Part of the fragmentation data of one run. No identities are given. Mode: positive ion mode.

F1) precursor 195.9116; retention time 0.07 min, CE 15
peak_mz|height
117.9344|463
118.9166|500
168.1397|333
170.0709|481
174.0696|352
175.0953|1000

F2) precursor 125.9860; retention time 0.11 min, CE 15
peak_mz|height
103.2848|882
103.8325|729
109.6662|912
114.7263|1000
115.0062|547

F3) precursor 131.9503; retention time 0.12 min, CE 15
peak_mz|height
105.0200|1000
129.4875|636

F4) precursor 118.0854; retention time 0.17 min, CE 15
peak_mz|height
108.0378|1000
109.3346|737

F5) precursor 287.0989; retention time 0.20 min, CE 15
peak_mz|height
103.0560|510
156.0406|326
171.1106|326
209.0108|306
209.8723|1000

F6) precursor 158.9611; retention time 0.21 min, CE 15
peak_mz|height
156.0405|1000

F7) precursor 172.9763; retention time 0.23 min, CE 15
peak_mz|height
124.9527|682
128.0674|1000
129.0704|864

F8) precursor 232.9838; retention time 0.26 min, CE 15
peak_mz|height
104.9576|333
111.8848|238
128.9135|619
129.9106|302
130.9242|249
133.9044|377
133.9096|857
145.9094|428
149.0931|460
149.9064|238
150.9147|397
166.9295|222
175.9050|286
176.9312|492
184.9660|428
207.9642|460
215.7737|1000
221.8562|222

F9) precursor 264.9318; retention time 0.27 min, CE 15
peak_mz|height
105.0083|438
116.9310|396
118.9201|500
130.0481|518
130.0636|729
131.0186|854
132.9019|312
133.9114|1000
134.9215|396
149.1132|371
151.9152|351
151.9240|500
155.1553|375
167.8698|562
168.9248|646
178.9047|312
185.8831|312
192.2132|354
196.9190|479
228.0134|417
236.9857|333
251.1044|438

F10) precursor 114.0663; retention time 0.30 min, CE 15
peak_mz|height
104.7096|254
106.8612|288
107.4541|1000

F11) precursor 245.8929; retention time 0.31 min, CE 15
peak_mz|height
108.0771|489
113.1320|500
132.9040|1000
147.0569|559
149.9042|994
149.9176|529
150.9154|912
167.9193|529
204.0791|529
208.9472|471
241.8434|588

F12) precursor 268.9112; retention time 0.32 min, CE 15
peak_mz|height
129.0692|292
136.0632|312
137.0921|625
161.0759|347
164.9366|354
167.9193|1000
169.9090|333
177.1026|333
225.0994|396

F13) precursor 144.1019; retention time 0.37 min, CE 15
peak_mz|height
104.9539|1000
124.1390|456
126.1002|478
130.9419|326
144.0982|471

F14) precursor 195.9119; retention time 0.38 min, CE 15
peak_mz|height
114.9506|1000
125.0257|413
168.0908|459
187.1142|270
189.0303|460

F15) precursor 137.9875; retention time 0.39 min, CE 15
peak_mz|height
115.3902|1000

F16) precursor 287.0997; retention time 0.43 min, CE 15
peak_mz|height
105.9698|390
113.9631|1000
120.9929|366
126.8725|537
131.9756|390
133.9116|415
156.0469|342
160.9871|359
161.9620|561
180.1429|561
181.0214|976
184.9411|854
184.9529|463
205.1540|488
210.8766|585
223.8153|683
227.2320|537
235.1366|537
283.1364|366
285.1594|756

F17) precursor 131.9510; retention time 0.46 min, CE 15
peak_mz|height
129.8270|1000

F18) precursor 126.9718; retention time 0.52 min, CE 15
peak_mz|height
104.1668|1000
110.8496|319
110.8578|203
117.0395|449
118.3802|217
124.2905|594
124.4784|362

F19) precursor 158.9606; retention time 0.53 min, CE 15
peak_mz|height
105.7429|1000
118.9220|429
146.3798|604
156.9699|434

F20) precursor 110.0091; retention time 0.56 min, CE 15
peak_mz|height
105.9830|1000

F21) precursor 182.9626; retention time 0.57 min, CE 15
peak_mz|height
121.0767|910
124.0647|1000
142.9509|783
143.0855|738

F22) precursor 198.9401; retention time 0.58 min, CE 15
peak_mz|height
100.9553|569
110.0710|298
110.9791|596
135.9867|1000
141.0071|447
142.9471|337
156.0347|378
175.0764|319

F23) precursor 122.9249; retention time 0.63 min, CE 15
peak_mz|height
123.0308|1000

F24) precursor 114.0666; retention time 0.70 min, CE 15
peak_mz|height
100.0055|34
100.0961|47
101.1068|75
101.9917|77
102.9436|56
102.9724|39
104.1238|45
105.0430|45
106.8739|36
106.8944|58
106.9853|32
107.8478|33
108.9278|71
109.1134|60
109.8566|37
111.8835|84
111.9014|34
111.9274|110
111.9465|35
112.0529|41
112.1501|50
114.0661|1000

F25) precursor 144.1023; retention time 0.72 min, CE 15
peak_mz|height
102.0553|17
144.1024|1000

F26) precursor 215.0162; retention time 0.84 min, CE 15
peak_mz|height
103.0368|574
105.1051|341
111.9060|341
112.0861|434
116.0738|1000
118.0727|464
118.9219|357
136.0730|496
138.0541|574
138.8648|403
143.1506|434
144.1016|604
148.0885|434
152.0719|604
153.0673|357
157.0957|417
158.0810|620
171.8003|434
181.9949|434
183.1362|434
203.0247|341
206.9446|791

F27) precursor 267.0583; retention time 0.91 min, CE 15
peak_mz|height
108.0181|482
110.0704|1000
110.9908|455
125.0702|270
136.0644|298
139.0513|213
146.0245|199
163.0338|313
190.9973|256
192.0001|583
204.1241|327
211.7575|327
213.1081|284
218.1289|284
220.1449|213
227.7466|242
232.7585|298
240.0833|327
252.0919|426
253.0828|227
262.1770|270

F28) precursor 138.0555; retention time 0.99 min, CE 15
peak_mz|height
138.0543|1000

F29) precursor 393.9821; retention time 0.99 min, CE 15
peak_mz|height
102.0111|328
130.0662|345
132.9857|340
136.0604|328
148.0077|448
158.9382|362
168.9583|379
173.9641|465
182.0803|466
184.0972|414
189.0150|431
202.0856|448
202.1138|1000
215.0170|586
218.9962|310
232.9223|500
236.9001|344
261.9780|379
271.9201|328
286.1642|535
303.9908|483
304.1259|379

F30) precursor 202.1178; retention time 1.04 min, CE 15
peak_mz|height
101.9988|250
114.0554|250
114.9604|190
117.0607|179
124.1112|250
128.0915|190
129.0170|452
132.9182|238
133.0513|393
134.0844|188
140.9492|202
144.1015|522
158.1290|595
202.1205|1000

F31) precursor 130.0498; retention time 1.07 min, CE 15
peak_mz|height
106.0654|1000
114.0910|734
121.3606|499

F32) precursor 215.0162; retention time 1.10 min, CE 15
peak_mz|height
118.9204|312
120.0490|417
121.0766|396
122.9765|458
123.0270|417
136.0903|646
137.1012|292
139.0014|292
139.0515|500
140.0120|559
158.0900|500
159.0763|479
160.1123|646
166.9627|521
169.1025|333
178.0874|625
203.0244|312
204.0229|1000

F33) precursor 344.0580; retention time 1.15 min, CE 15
peak_mz|height
110.0354|489
115.1099|511
122.9779|467
129.0186|467
136.9893|422
143.9510|578
143.9837|422
150.0866|711
168.1027|422
170.0415|844
170.0829|600
179.9735|645
215.0148|1000
229.0033|667
239.0155|578
257.9685|822
259.2427|578
284.0441|622
286.0142|556
298.0562|444
302.0167|667
312.9413|511

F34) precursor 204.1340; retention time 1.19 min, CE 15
peak_mz|height
119.0169|1000
124.9932|246
129.0578|574
130.0651|508
131.0681|492
131.0822|339
134.0717|492
153.0637|229
157.0642|394
158.1302|307
161.1066|262
164.0203|279
171.0878|392

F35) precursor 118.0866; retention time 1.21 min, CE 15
peak_mz|height
118.0847|1000

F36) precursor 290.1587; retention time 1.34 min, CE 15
peak_mz|height
100.0769|197
101.0178|211
110.9752|342
111.0430|382
111.9975|250
114.0674|303
128.8963|250
143.9630|250
144.1051|197
151.9783|224
167.9733|290
180.1020|197
186.9713|301
188.7807|1000
192.0200|250
212.0915|290
221.9818|395
249.8724|421
262.0067|579
275.0663|184
290.1562|316

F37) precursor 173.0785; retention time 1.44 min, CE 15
peak_mz|height
132.0426|1000
149.0220|1000
159.8385|714

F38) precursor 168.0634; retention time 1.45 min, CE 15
peak_mz|height
121.0767|1000
133.0763|581
138.0047|372
141.0404|325

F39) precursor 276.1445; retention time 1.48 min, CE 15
peak_mz|height
110.0192|94
114.0660|78
115.0383|82
123.0423|161
129.9783|172
130.8969|104
133.9130|89
135.0450|130
144.1016|224
144.1065|334
146.0600|99
149.9056|151
153.9123|93
162.0232|109
170.9726|83
176.9806|120
197.8637|193
200.0854|83
229.1357|78
240.0894|109
241.0948|161
276.1441|1000

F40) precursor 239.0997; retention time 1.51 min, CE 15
peak_mz|height
100.1102|490
112.1083|340
126.0570|358
126.0921|302
128.1075|547
131.1321|340
134.0588|562
136.9310|755
144.1014|431
152.8995|1000
153.9150|375
155.9471|448
167.0162|377
168.1027|472
190.9337|717
194.1147|453
196.0949|849
196.1015|579
197.0948|340
198.0964|736
209.8817|490
213.1579|566

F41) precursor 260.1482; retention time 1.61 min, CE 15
peak_mz|height
100.0174|266
100.0238|214
106.9780|546
109.9568|253
109.9826|225
127.1267|200
137.0615|827
140.0519|213
146.0256|1000
146.0983|187
156.0673|200
161.0038|560
170.0315|359
181.0138|200
186.0496|267
192.9745|333
195.9827|387
202.0875|347
208.0115|213
215.1162|280
227.1151|240
233.0885|200

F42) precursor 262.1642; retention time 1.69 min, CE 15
peak_mz|height
107.0523|453
113.0066|706
117.0538|353
118.9198|492
121.9283|390
130.0500|523
144.1034|523
144.1562|369
145.1887|379
150.0641|349
168.0061|359
179.0642|523
187.0324|328
190.0871|359
195.9544|338
196.1659|482
201.0388|338
203.0393|492
206.2483|451
245.0688|379
252.0844|461
262.1631|1000

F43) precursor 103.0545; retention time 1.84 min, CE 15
peak_mz|height
101.4080|1000

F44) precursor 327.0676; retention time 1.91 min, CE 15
peak_mz|height
104.0500|125
108.0437|63
125.0237|74
132.0441|1000
133.0490|250
136.0417|110
138.0549|342
139.0563|71
151.0354|95
151.0405|81
154.1041|64
167.0311|68
201.0198|77
233.0348|132
234.9735|122
246.0447|114
247.0475|64
252.0023|94
269.0658|83
269.1460|68
279.9945|57
312.1475|58

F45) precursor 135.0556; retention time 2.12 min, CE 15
peak_mz|height
120.0447|1000

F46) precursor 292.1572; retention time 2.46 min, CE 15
peak_mz|height
109.0634|849
124.0064|583
130.0881|563
131.0916|604
132.0451|509
135.0091|679
135.0429|492
135.0481|800
141.0691|717
142.0668|679
149.0983|490
163.9908|792
171.0905|528
189.0571|924
192.0693|1000
196.0043|566
210.1284|642
215.9514|547
233.1315|642
248.1242|679
251.1306|585
292.1562|981

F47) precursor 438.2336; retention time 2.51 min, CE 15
peak_mz|height
111.9607|496
123.0423|385
165.0884|342
178.0881|402
182.1020|461
201.1257|318
220.1100|1000
221.1119|393
230.1853|316
244.1048|329
245.0832|461
257.1172|308
261.1248|557
263.1231|308
265.1429|521
266.1202|829
287.7221|376
295.1740|624
351.4356|333
376.2433|333
394.2436|513
395.2437|539

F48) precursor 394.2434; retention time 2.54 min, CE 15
peak_mz|height
135.0792|564
143.0603|441
146.0594|564
160.1192|441
183.1185|613
188.0740|711
188.0818|503
189.0836|932
199.0417|441
200.0750|527
218.0798|871
219.0612|1000
219.1065|601
242.1113|478
259.0844|761
260.0846|466
267.0617|515
273.0386|466
299.1599|405
314.1371|454
316.7312|478
355.1174|405

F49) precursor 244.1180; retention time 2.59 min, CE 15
peak_mz|height
108.0886|174
109.9802|203
114.0579|442
126.0924|268
129.0652|297
141.0689|261
143.0703|500
147.9201|159
155.0889|377
161.0956|239
162.0166|406
162.0565|167
167.0358|239
167.0808|232
168.0732|159
170.0441|1000
171.0478|159
174.0579|232
180.0710|217
187.1268|196
192.0646|261
196.0710|319

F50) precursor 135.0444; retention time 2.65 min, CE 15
peak_mz|height
106.0758|824
107.0504|574
120.0812|588
123.0679|676
128.0308|1000
128.0891|471

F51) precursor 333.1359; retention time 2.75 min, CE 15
peak_mz|height
105.0325|205
105.0719|295
127.0506|279
130.0644|1000
131.0196|303
134.0956|221
135.0447|295
142.0673|459
147.0290|320
149.0323|355
165.0390|361
169.0871|188
171.0616|221
174.0117|369
177.1088|287
184.0712|323
190.1225|246
196.0378|188
209.0503|271
213.0825|245
217.0745|279
217.1567|320

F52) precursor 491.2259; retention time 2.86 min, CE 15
peak_mz|height
111.0412|231
152.9687|231
162.0575|193
167.0718|208
175.0757|208
176.0804|254
181.1012|393
189.0526|185
194.0491|208
195.0316|355
232.1455|262
250.0185|239
265.0377|1000
265.1052|254
266.0457|247
278.2015|193
283.0452|185
283.0526|239
319.1911|185
323.0318|201
336.9351|193
339.8047|201

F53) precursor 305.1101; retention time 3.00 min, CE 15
peak_mz|height
119.0864|340
134.0968|528
137.0420|396
144.0858|1000
145.0659|812
148.1106|490
149.0921|319
155.0696|490
171.0649|736
175.9994|302
182.0263|358
185.8838|302
187.0036|453
189.1022|490
191.9857|472
204.8621|698
205.0788|660
224.0572|792
227.0177|509
268.0544|377
287.0895|377
289.0592|547

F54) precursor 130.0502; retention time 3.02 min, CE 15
peak_mz|height
105.0697|1000

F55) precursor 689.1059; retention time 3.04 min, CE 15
peak_mz|height
123.8289|459
142.0641|658
271.3259|459
314.1993|469
347.9915|793
365.4273|613
387.6951|469
404.9604|658
473.7833|450
515.6229|423
554.5892|478
591.1857|549
591.6169|450
599.9708|532
607.3004|604
612.5366|694
646.3441|423
648.2936|811
676.5417|541
680.1081|432
683.4947|541
686.1060|1000

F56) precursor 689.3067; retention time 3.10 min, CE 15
peak_mz|height
103.0544|510
120.0812|481
180.0248|452
211.0636|471
224.2574|567
325.6748|654
337.4040|490
357.9620|452
368.6958|789
437.2982|500
447.9173|586
453.4361|664
457.5562|644
513.4269|452
553.0352|481
563.2415|471
607.7532|885
643.9038|1000
660.5408|692
684.3228|654
684.5040|856
685.9420|596

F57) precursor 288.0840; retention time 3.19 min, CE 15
peak_mz|height
109.1029|556
115.0564|722
123.0275|796
128.0503|556
151.0089|648
174.0016|426
175.9851|444
179.0715|556
197.0797|519
199.1476|556
199.9595|889
204.9953|629
208.9792|871
212.0373|963
215.0886|667
216.9956|444
218.2336|519
229.0962|1000
230.1036|519
252.1551|500
259.1090|463
264.9172|519

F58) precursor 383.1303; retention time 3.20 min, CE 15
peak_mz|height
131.0718|159
143.9520|193
147.0994|166
163.9205|221
174.0592|221
177.0556|172
178.0509|345
207.0948|138
207.9834|152
209.1152|1000
222.0127|166
230.0114|262
259.0887|179
266.0810|207
297.9785|221
298.1059|138
302.1889|145
306.1436|159
307.1089|214
311.0966|152
357.4270|159
383.1294|166

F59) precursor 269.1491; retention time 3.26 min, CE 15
peak_mz|height
111.0804|309
122.9941|206
123.0287|433
123.0469|316
129.0705|158
129.0886|151
130.0649|240
140.0045|309
144.1041|1000
147.1191|130
167.0835|135
169.1033|137
176.0400|192
187.0072|172
188.0397|220
197.7873|268
199.0999|275
206.1247|165
213.1101|275
228.0673|178
231.0554|323
250.2643|227

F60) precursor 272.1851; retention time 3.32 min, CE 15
peak_mz|height
118.9934|377
128.0620|377
129.0676|443
131.9956|426
147.9121|426
151.9118|312
160.0749|295
160.1270|279
166.0635|312
166.0810|279
174.9860|276
175.9790|377
179.0744|361
183.0402|279
184.9888|508
185.0817|377
210.9312|524
215.1105|262
228.7438|1000
252.8418|672
254.0491|279
262.9954|443

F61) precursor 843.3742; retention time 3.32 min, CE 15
peak_mz|height
120.0811|73
132.0816|73
159.0958|71
298.6719|66
550.9530|83
696.4619|148
698.6764|64
707.6427|105
751.5000|76
759.8326|110
796.3929|192
798.1245|71
801.0991|121
807.3416|100
827.8931|112
829.0304|71
830.3218|164
832.3233|73
837.4255|129
839.6644|116
839.8698|128
843.3732|1000

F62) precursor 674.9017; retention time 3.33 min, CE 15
peak_mz|height
100.0521|391
120.0782|783
136.0783|580
141.1012|609
159.0777|652
159.0916|1000
173.0573|623
205.0811|435
231.1734|406
272.1797|507
283.1429|682
305.0703|391
367.1550|493
431.2467|406
451.9539|449
495.9627|478
536.0512|739
538.3139|493
566.3292|507
613.3547|420
618.7720|406
640.2998|869

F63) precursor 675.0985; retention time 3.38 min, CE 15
peak_mz|height
103.0905|539
136.0762|1000
141.0872|368
141.1028|434
173.0968|395
204.1417|553
300.9105|421
331.9031|513
336.7495|382
420.0855|618
438.8321|592
439.8627|408
466.0238|434
480.7463|526
511.4946|461
531.4338|513
532.2802|395
571.8975|382
577.7124|566
586.6689|526
617.2846|698
627.2821|447

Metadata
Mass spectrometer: Waters SYNAPT G2-S
